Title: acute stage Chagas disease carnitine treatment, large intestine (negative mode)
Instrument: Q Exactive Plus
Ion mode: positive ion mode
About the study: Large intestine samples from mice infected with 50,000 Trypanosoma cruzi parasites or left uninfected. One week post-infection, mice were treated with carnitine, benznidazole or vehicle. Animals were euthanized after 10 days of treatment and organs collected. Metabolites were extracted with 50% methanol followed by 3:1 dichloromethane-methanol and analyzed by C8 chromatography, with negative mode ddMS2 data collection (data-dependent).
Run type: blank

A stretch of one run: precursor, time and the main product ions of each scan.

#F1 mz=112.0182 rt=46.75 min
mz,intensity
69.045,69
79.997,118
88.005,66
89.002,999
95.024,194
98.008,228
112.018,62

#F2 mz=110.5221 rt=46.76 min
mz,intensity
69.045,70
77.999,288
78.999,134
87.004,545
88.005,999
97.010,190

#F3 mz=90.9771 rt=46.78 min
mz,intensity
65.039,272
70.033,162
70.037,434
73.085,999

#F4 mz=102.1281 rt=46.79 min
mz,intensity
56.965,999
61.008,67
70.013,407
79.018,468
88.023,88
102.128,180

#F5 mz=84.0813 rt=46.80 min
mz,intensity
55.055,19
56.050,211
57.053,13
67.055,21
84.081,999

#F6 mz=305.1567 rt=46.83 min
mz,intensity
56.965,25
64.978,169
67.045,15
82.088,15
90.977,22
92.034,15
113.060,92
114.063,37
138.834,15
164.920,20
168.935,67
236.922,59
305.157,999

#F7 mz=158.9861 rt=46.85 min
mz,intensity
56.965,86
58.961,298
76.933,545
90.977,336
94.944,151
97.992,405
115.047,99
116.002,298
117.960,999
117.997,69
118.967,42
134.012,102
135.970,144
136.008,83
139.018,53
158.986,105

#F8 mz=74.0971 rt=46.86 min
mz,intensity
56.050,395
57.034,161
57.045,45
74.097,999

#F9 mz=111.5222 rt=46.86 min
mz,intensity
56.965,64
78.999,143
79.997,66
88.005,999
89.002,565
95.024,109
97.010,217
98.007,99

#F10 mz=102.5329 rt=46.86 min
mz,intensity
56.965,999
58.066,80
59.061,133
61.008,104
70.013,385
74.097,83
79.018,424
88.023,92

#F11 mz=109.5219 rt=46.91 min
mz,intensity
77.999,559
87.004,999
96.009,46

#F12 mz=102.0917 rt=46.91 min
mz,intensity
56.965,999
61.008,58
70.013,439
79.018,405
88.023,78
102.092,70
